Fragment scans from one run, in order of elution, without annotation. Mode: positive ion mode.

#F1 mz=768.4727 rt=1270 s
strong (>30%): 463.3451 465.4484 488.4319 489.4244 627.6425 683.5790 708.4709 709.6051 751.3937
medium (5-30%): 184.0768 247.1882 317.7707 433.3610 482.3572 485.4489 505.4424 582.4167 585.6513 628.5380 665.2256 668.3718 679.2574 684.2899 706.9883 712.1950 713.6342 724.3450 749.9317

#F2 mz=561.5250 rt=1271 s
strong (>30%): 280.2124 281.2130 282.2114
medium (5-30%): 245.1636 246.1852 263.1977 264.2116 265.1732

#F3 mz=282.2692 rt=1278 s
strong (>30%): 247.2465 265.2372
medium (5-30%): 264.2945

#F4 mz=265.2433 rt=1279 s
strong (>30%): 246.2463 247.2242
medium (5-30%): 81.0544 95.0946 96.0964 109.1098 110.0462 123.0463 124.0443 136.0908 137.0486 149.0612 150.1254 151.1377 152.1655 163.1568 164.1029 166.1147 176.1886 245.2341
weak (<5%): 121.0391 138.0544 165.1018

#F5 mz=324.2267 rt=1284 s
strong (>30%): 306.2940 307.2965
medium (5-30%): 166.1969 184.2153 205.1928 226.1757 240.2349 263.9106 265.2640 266.3090 268.2708 279.3257 289.2998 296.3611
weak (<5%): 128.1182 170.2062 221.0942 278.3432 287.3297 288.3321

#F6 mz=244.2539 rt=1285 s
strong (>30%): 121.1260 147.1247 149.1493 161.0916 163.1517 175.1466 189.1892
medium (5-30%): 105.1216 109.1162 123.0609 128.9931 132.9338 135.1322 137.1142 151.1219 151.8754 177.1723 190.0833 203.2607 217.1988

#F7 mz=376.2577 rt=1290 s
strong (>30%): 293.1627 319.3035 320.2835 321.0615 358.3847 359.3827
medium (5-30%): 101.0189 113.0566 141.0844 145.0795 170.1246 185.1857 195.1399 198.1794 209.1241 210.1363 246.2279 247.2638 265.3021 266.3193 274.2724 306.7240 310.2585 330.3027 340.3206 341.1933 348.3784 360.2192

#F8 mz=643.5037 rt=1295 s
strong (>30%): 445.3157 489.3784 531.3759 643.5007
medium (5-30%): 140.1070 377.2532 402.2615 475.3137 501.3777 557.4402

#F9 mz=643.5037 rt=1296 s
strong (>30%): 531.3798
medium (5-30%): 445.2864 557.4651
weak (<5%): 378.3072

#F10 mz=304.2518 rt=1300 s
strong (>30%): 287.2323
medium (5-30%): 163.1467 203.1492 269.2457 286.2895
weak (<5%): 149.1865 189.2266 222.2337

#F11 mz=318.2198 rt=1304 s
strong (>30%): 149.0600 316.1929
medium (5-30%): 90.9325 102.0913 117.9330 141.8644 260.8557 315.0128

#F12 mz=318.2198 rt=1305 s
strong (>30%): 263.1383 276.2078 283.1492 300.1770 301.3297
medium (5-30%): 97.1003 113.0511 164.9579 190.9565 207.0707 208.1687 209.0610 217.2463 218.2217 230.1390 232.8441 247.2470 248.0219 249.2299 251.1359 260.2834 262.3150 282.2252 289.1633 290.8597
weak (<5%): 101.0442 177.1070

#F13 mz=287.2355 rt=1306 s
strong (>30%): 203.2150 269.2206
medium (5-30%): 135.0596 175.0989 185.1343 189.1797 213.2294 227.2654 231.2650 259.2549
weak (<5%): 109.0634 149.1254 191.1890

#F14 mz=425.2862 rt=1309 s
strong (>30%): 293.2214 351.4111 353.2774 365.3499 369.3018 407.2494 408.3281
medium (5-30%): 119.0317 171.0979 188.0111 199.2353 245.1671 247.2798 295.1849 309.2097 313.2213 317.3197 323.2530 325.1385 335.2838 340.2853 341.3106 347.2866 367.3424 379.4133 389.3889
weak (<5%): 215.2622 217.2024

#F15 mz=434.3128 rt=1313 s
strong (>30%): 98.9838 124.9997 155.8969 171.1485 184.0732 210.9494 376.2578 416.3537
medium (5-30%): 128.9541 154.1227 174.8562 186.8270 192.8182 244.9958 265.7312 302.2463 378.0907

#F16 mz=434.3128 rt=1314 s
strong (>30%): 416.3468 417.4498
medium (5-30%): 171.1081 197.0441 229.1274 290.2656 302.3411 321.1260 323.0195 336.2732 374.4135 378.1404 389.2350 392.2840 399.3841
weak (<5%): 183.0264 184.0259 227.8381 235.9033 237.2053 248.1656 306.1249 314.3548 322.0318 323.9676 331.7394 352.3226 379.1808

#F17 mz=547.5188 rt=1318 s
strong (>30%): 268.2257 280.2341
medium (5-30%): 245.1905 263.1972

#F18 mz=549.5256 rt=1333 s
strong (>30%): 269.2480 280.2506 281.2303 282.2425
medium (5-30%): 246.2709 263.3007 264.1983 265.2749 268.3232 270.2296 489.4253 531.5706 532.6400
weak (<5%): 464.2911

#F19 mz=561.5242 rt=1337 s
strong (>30%): 280.2065 281.2164 282.2051
medium (5-30%): 245.2436 246.2737 263.2417 264.2540 265.2875 526.6428 543.5454 544.6495
weak (<5%): 477.1933

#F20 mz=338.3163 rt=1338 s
strong (>30%): 278.2128 302.2557 303.3394 320.2392 321.3847
medium (5-30%): 128.0549 134.1326 138.0941 151.1676 153.0911 194.7897 198.2385 208.1068 212.1908 222.2834 226.1281 233.2138 237.1084 247.1146 250.2166 254.2675 260.3280 261.2781 265.3103 268.3339 280.3149 293.3229 295.3068

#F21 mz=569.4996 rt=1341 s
strong (>30%): 302.3123 484.3365 551.4332 552.4126 553.4591
medium (5-30%): 148.0776 237.0841 289.9616 301.2691 313.2225 360.2998 377.1648 437.4107 442.7780 481.7692 483.1674 485.2955 488.2978 495.1812 499.0351 509.4135 511.3272 512.1909 516.8333 533.8090 546.8796 560.9103 561.5693

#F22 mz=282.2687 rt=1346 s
strong (>30%): 247.2469 265.2479
medium (5-30%): 246.2563 264.2722

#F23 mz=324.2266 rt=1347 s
strong (>30%): 212.1238 254.2592 306.3184 307.2809
medium (5-30%): 123.0370 151.1969 170.0370 184.1010 198.1486 204.0374 226.1656 228.1532 240.2543 253.2660 264.1766 265.1155 266.2320 279.2823 288.3017 289.2912 296.3321
weak (<5%): 88.0765 221.1717 246.2003 247.3115 315.7626

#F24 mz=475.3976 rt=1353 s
strong (>30%): 363.2738 475.3989
medium (5-30%): 209.1509 321.2758 403.3542 460.3755
weak (<5%): 140.1069 291.2290

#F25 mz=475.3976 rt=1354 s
strong (>30%): 363.3147
medium (5-30%): 321.3133 364.3160 403.4106 419.3291 457.3445 460.4534 461.4579
weak (<5%): 209.1467

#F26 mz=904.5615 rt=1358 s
strong (>30%): 581.2422
medium (5-30%): 393.0862 525.1797 637.3052

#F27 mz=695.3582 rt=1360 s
strong (>30%): 610.4025 677.3842
medium (5-30%): 183.9899 223.1333 341.3174 371.2750 428.2600 433.3856 435.5098 447.4656 476.9874 510.5387 541.5797 579.5756 582.4440 597.7279 632.6842 633.4891 635.6676 637.5327 638.4518 639.4887 651.4398 656.9603 686.8156
weak (<5%): 463.3890 531.5768 621.5876

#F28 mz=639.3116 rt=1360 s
strong (>30%): 527.1857 583.2479
medium (5-30%): 394.0896 395.0911 526.1829 582.2451 639.3112
weak (<5%): 393.0862

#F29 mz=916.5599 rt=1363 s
strong (>30%): 581.2428 637.3057
medium (5-30%): 393.0865 525.1800

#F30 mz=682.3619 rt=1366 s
strong (>30%): 581.2424 637.3053
medium (5-30%): 393.0864 525.1794

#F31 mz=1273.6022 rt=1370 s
strong (>30%): 581.3119 637.3817
medium (5-30%): 525.2409
weak (<5%): 469.1731

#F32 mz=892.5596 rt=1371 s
strong (>30%): 581.2423 637.3052
medium (5-30%): 256.2632 393.0863 525.1798

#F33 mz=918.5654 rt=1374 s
strong (>30%): 637.3958 638.4201 639.3854
medium (5-30%): 582.3210
weak (<5%): 280.2233 281.3229 583.3184

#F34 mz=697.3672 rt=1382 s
strong (>30%): 581.2421 637.3047
medium (5-30%): 525.1812 599.4976 659.2854

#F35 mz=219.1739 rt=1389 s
strong (>30%): 107.1085 121.1400 135.0311 149.1859 163.1139 201.1440 203.1933
medium (5-30%): 69.0817 81.1037 93.0486 95.0658 98.9893 123.0775 137.0544 140.9372 160.9601 177.1601
weak (<5%): 145.1094 172.0961 173.1619

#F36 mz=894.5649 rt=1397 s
strong (>30%): 638.4747 639.4247
medium (5-30%): 637.5026

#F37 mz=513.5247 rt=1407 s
strong (>30%): 256.2634 257.2670 258.2701

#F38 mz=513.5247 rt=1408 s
strong (>30%): 256.2132 257.1968 258.1944

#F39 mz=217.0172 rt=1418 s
strong (>30%): 119.1050 133.0672 147.1729 155.0478 157.1461 173.0851 175.1734 199.0833
medium (5-30%): 94.9470 130.0191 131.0747 151.0715

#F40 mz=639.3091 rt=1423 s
strong (>30%): 527.1863 583.2485
medium (5-30%): 337.0237 338.0271 339.0283 393.0860 394.0899 395.0917 526.1841 582.2457 639.3110
weak (<5%): 471.1250

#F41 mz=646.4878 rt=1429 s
strong (>30%): 534.4174
medium (5-30%): 475.5487 492.5451 518.4833 541.5184 599.5984 628.5132 631.5044

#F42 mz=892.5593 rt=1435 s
strong (>30%): 581.2421
medium (5-30%): 256.2631 393.0871 525.1797 637.3049

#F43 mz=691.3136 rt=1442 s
strong (>30%): 691.3130
medium (5-30%): 184.0731
weak (<5%): 161.8093 223.1092 283.9613 477.3245 569.4998

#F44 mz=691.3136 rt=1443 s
strong (>30%): 183.9508 609.6313 631.4995 655.5695 673.7532 674.6479
medium (5-30%): 178.2049 253.1379 359.6505 360.2887 412.9535 434.3116 461.5332 465.5228 481.5434 495.5897 546.6088 552.6051 561.5974 607.2552 633.7834 635.5385 656.3868 659.7767 661.8928 663.1393 672.6653 682.7708

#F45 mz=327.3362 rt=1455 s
strong (>30%): 98.9838 174.9919 268.2716 299.3139
medium (5-30%): 105.0696 164.9203 209.0976 274.8122 298.3096

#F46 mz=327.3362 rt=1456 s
strong (>30%): 250.8709 309.2332
medium (5-30%): 104.9868 175.0882 190.9667 197.0500 205.0539 207.0989 209.1499 221.2148 231.1414 243.0046 249.1137 251.9173 253.2079 255.0967 267.2164 268.2755 271.0980 281.3218 282.2766 285.1401 291.2591 310.2378
weak (<5%): 199.0972 269.1755 295.2232 307.3644

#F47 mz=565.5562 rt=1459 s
strong (>30%): 282.3058 283.2993 284.2905
weak (<5%): 266.2743

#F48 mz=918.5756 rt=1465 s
strong (>30%): 581.2424
medium (5-30%): 393.0860 525.1800 637.3054

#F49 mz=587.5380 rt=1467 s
strong (>30%): 282.2689 306.2544 370.2932 446.4876 569.4639
medium (5-30%): 271.2428 289.2413 304.1719 305.3752 337.3416 397.3642 402.2795 426.2151 447.2179 457.5180 487.4631 489.6751 499.3748 527.4547 529.6732 541.5595 542.6370 551.3114 570.4820
weak (<5%): 241.1479 301.0593 325.2537 333.1158

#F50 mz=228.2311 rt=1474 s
strong (>30%): 193.1167 211.1955
medium (5-30%): 210.1873

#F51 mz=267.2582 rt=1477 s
strong (>30%): 248.2148 249.2308
medium (5-30%): 81.0991 82.0950 83.0925 96.0587 97.1067 98.1092 109.0614 110.0918 111.0494 112.0969 122.1338 123.1338 124.0894 135.1767 136.0894 136.9938 138.0778 150.0722 151.1090 152.1624 153.0539 164.1703 165.1379 166.1306 178.0923 247.2968

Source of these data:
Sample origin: Homo sapiens
Acquired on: LTQ Orbitrap Velos
Material: Calu-3 2B4 cells
Method: lipidomics, positive mode
Treatment: MERS-CoV delta4b mutant infection
Time: 18 hours
Study: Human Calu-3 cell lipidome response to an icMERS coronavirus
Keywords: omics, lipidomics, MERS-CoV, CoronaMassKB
